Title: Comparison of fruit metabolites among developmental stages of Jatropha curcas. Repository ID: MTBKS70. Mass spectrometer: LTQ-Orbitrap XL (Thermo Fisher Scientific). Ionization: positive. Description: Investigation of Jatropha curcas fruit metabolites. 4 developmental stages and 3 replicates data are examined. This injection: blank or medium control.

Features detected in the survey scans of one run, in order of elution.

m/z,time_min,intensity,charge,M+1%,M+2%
265.104,37.91,5.3e4,-,-,-
378.044,37.91,3.3e4,-,-,-
376.028,37.91,2.1e4,-,-,-
235.174,37.94,6.3e4,-,-,-
255.232,37.94,1.6e4,-,-,-
415.699,38.00,2.6e4,-,-,-
558.920,38.07,1.8e4,-,-,-
223.096,38.13,5.2e4,-,-,-
378.044,38.13,2.6e4,-,-,-
267.102,38.13,1.6e4,-,-,-
177.055,38.16,3.1e4,-,-,-
391.224,38.16,3.0e4,-,-,-
1132.739,38.16,2.9e4,-,-,-
307.990,38.16,2.3e4,1,23,-
257.162,38.16,1.9e4,-,-,-
242.211,38.22,1.8e4,-,-,-
609.263,38.22,1.6e4,-,-,-
199.154,38.22,1.5e4,-,-,-
155.143,38.22,1.4e4,-,-,-
577.361,38.31,1.5e4,-,-,-
307.992,38.34,3.3e4,-,-,-
826.912,38.34,2.3e4,-,-,-
363.293,38.34,1.5e4,-,-,-
413.266,38.34,1.5e4,-,-,-
102.090,38.37,3.6e4,-,-,-
470.357,38.37,2.0e4,-,-,-
535.939,38.37,2.0e4,-,-,-
535.271,38.41,6.1e4,-,-,-
331.002,38.44,3.4e4,-,-,-
548.269,38.44,1.7e4,-,-,-
378.027,38.44,1.7e4,-,-,-
172.170,38.50,2.2e4,-,-,-
810.385,38.50,1.9e4,-,-,-
102.034,38.56,6.1e4,-,-,-
104.107,38.68,5.3e4,-,-,-
378.045,38.68,3.7e4,-,-,-
612.208,38.68,2.4e4,-,-,-
144.982,38.68,1.9e4,-,-,-
235.203,38.68,1.5e4,-,-,-
1147.758,38.71,4.6e4,-,-,-
235.191,38.71,3.5e4,-,-,-
376.049,38.71,2.0e4,-,-,-
235.196,38.71,1.9e4,-,-,-
235.165,38.71,1.8e4,-,-,-
236.189,38.71,1.5e4,-,-,-
118.086,38.71,1.4e4,-,-,-
411.203,38.75,2.4e4,-,-,-
535.605,38.78,2.9e4,-,-,-
376.028,38.78,2.2e4,-,-,-
570.826,38.84,2.7e4,-,-,-
312.013,38.90,1.4e4,-,-,-
810.888,38.93,2.1e4,-,-,-
376.029,38.93,2.1e4,-,-,-
810.948,38.93,1.7e4,-,-,-
609.301,38.93,1.4e4,-,-,-
411.704,38.93,1.4e4,-,-,-
610.211,38.96,2.3e4,-,-,-
209.190,38.99,2.3e4,-,-,-
102.094,38.99,2.0e4,-,-,-
235.197,39.03,1.4e4,-,-,-
820.416,39.09,1.4e4,-,-,-
1080.887,39.12,3.2e4,-,-,-
153.127,39.12,1.8e4,-,-,-
649.385,39.15,4.3e4,1,36,-
1023.486,39.15,2.6e4,1,92,-
502.280,39.15,2.0e4,-,-,-
551.610,39.15,1.7e4,-,-,-
473.265,39.18,5.4e4,1,37,-
235.169,39.18,3.2e4,-,-,-
526.291,39.18,3.2e4,1,32,-
867.373,39.18,3.0e4,1,68,-
267.102,39.18,1.7e4,-,-,-
790.243,39.21,3.2e4,1,42,99
235.197,39.21,1.4e4,-,-,-
535.604,39.24,2.8e4,-,-,-
357.246,39.24,2.2e4,-,-,-
1080.218,39.24,1.9e4,-,-,-
199.148,39.24,1.9e4,-,-,-
235.165,39.24,1.8e4,-,-,-
547.277,39.24,1.5e4,-,-,-
188.729,39.24,1.5e4,-,-,-
354.337,39.28,1.6e4,-,-,-
269.211,39.28,1.5e4,-,-,-
226.155,39.31,1.6e4,-,-,-
155.143,39.31,1.5e4,-,-,-
304.300,39.34,3.0e4,-,-,-
810.387,39.34,1.7e4,-,-,-
235.192,39.37,3.3e4,-,-,-
577.351,39.37,1.5e4,-,-,-
256.300,39.43,2.8e4,1,23,-
1081.555,39.43,1.5e4,-,-,-
541.949,39.46,4.4e4,-,-,-
580.538,39.46,1.5e4,-,-,-
378.045,39.49,3.5e4,-,-,-
558.920,39.49,1.5e4,-,-,-
723.437,39.55,1.5e4,-,-,-
810.448,39.62,1.6e4,-,-,-
553.930,39.68,2.9e4,-,-,-
826.409,39.74,2.4e4,-,-,-
810.388,39.74,2.0e4,-,-,-
609.263,39.74,1.4e4,-,-,-
359.261,39.80,2.6e4,-,-,-
557.276,39.80,1.9e4,-,-,-
307.992,39.90,2.7e4,-,-,-
376.027,39.93,2.4e4,-,-,-
378.024,39.93,1.9e4,-,-,-
609.257,39.93,1.5e4,-,-,-
110.020,39.96,3.7e4,-,-,-
535.604,39.96,3.0e4,-,-,-
1115.054,39.96,2.0e4,-,-,-
307.990,39.96,1.8e4,-,-,-
235.163,39.96,1.8e4,-,-,-
843.454,39.99,2.3e4,-,-,-
360.311,40.05,5.7e4,1,18,-
332.279,40.05,5.0e4,1,23,-
346.295,40.05,3.3e4,-,-,-
335.258,40.05,1.8e4,-,-,-
353.209,40.05,1.7e4,-,-,-
447.251,40.09,4.4e4,1,31,-
337.235,40.09,3.0e4,-,-,-
309.987,40.09,2.2e4,-,-,-
383.259,40.12,3.3e4,-,-,-
376.050,40.12,1.9e4,-,-,-
378.023,40.12,1.9e4,-,-,-
810.450,40.12,1.8e4,-,-,-
556.941,40.15,3.2e4,-,-,-
1081.220,40.15,2.0e4,-,-,-
328.274,40.15,1.8e4,-,-,-
810.378,40.15,1.5e4,-,-,-
609.261,40.15,1.4e4,-,-,-
199.169,40.18,6.1e4,-,-,-
217.180,40.18,5.9e4,1,14,-
235.187,40.18,5.7e4,-,-,-
111.117,40.21,3.2e4,-,-,-
376.306,40.21,1.9e4,-,-,-
235.192,40.24,3.1e4,-,-,-
235.197,40.24,1.8e4,-,-,-
464.277,40.24,1.7e4,-,-,-
235.168,40.27,3.5e4,-,-,-
577.289,40.27,1.6e4,-,-,-
267.236,40.27,1.5e4,-,-,-
330.337,40.33,8.1e4,1,21,-
522.355,40.33,2.0e4,-,-,-
577.329,40.33,1.7e4,-,-,-
577.206,40.37,1.7e4,-,-,-
548.270,40.37,1.6e4,-,-,-
188.730,40.37,1.5e4,-,-,-
310.235,40.37,1.5e4,-,-,-
551.275,40.37,1.5e4,3,82,-
535.270,40.40,5.3e4,-,-,-
465.261,40.40,1.6e4,-,-,-
378.044,40.43,3.2e4,-,-,-
376.048,40.43,2.4e4,-,-,-
411.203,40.43,2.3e4,-,-,-
376.028,40.43,2.1e4,-,-,-
810.388,40.43,1.8e4,2,86,-
609.262,40.46,1.4e4,-,-,-
609.256,40.55,1.6e4,-,-,-
829.894,40.58,1.7e4,-,-,-
236.188,40.65,1.5e4,-,-,-
577.167,40.65,1.5e4,-,-,-
1104.705,40.71,2.8e4,-,-,-
307.990,40.71,1.7e4,-,-,-
411.704,40.71,1.6e4,-,-,-
103.112,40.74,1.9e4,-,-,-
551.610,40.77,1.7e4,-,-,-
562.336,40.77,1.4e4,-,-,-
309.989,40.77,1.4e4,-,-,-
558.586,40.77,1.4e4,1,49,-
235.191,40.83,3.6e4,-,-,-
199.146,40.83,2.0e4,-,-,-
235.198,40.83,1.4e4,-,-,-
235.169,40.87,3.9e4,-,-,-
411.454,40.87,1.9e4,-,-,-
256.227,40.90,4.1e4,-,-,-
408.308,40.90,1.6e4,-,-,-
552.355,40.93,4.1e4,-,-,-
534.937,40.96,5.9e4,1,27,-
419.192,40.96,1.5e4,-,-,-
217.180,40.99,7.7e4,1,14,-
235.187,40.99,5.9e4,-,-,-
415.699,40.99,2.5e4,-,-,-
111.117,41.02,3.9e4,-,-,-
752.552,41.11,1.6e4,-,-,-
376.049,41.21,2.3e4,-,-,-
609.298,41.21,1.7e4,-,-,-
609.264,41.21,1.6e4,-,-,-
378.046,41.24,2.5e4,-,-,-
199.142,41.30,1.4e4,-,-,-
810.948,41.33,1.6e4,-,-,-
378.023,41.36,1.8e4,-,-,-
281.117,41.36,1.4e4,-,-,-
546.613,41.39,7.5e4,-,-,-
102.093,41.39,2.9e4,-,-,-
235.163,41.39,2.2e4,-,-,-
235.176,41.43,6.0e4,-,-,-
235.169,41.43,3.9e4,-,-,-
546.947,41.43,2.8e4,-,-,-
199.146,41.43,1.7e4,-,-,-
315.093,41.46,4.2e4,-,-,-
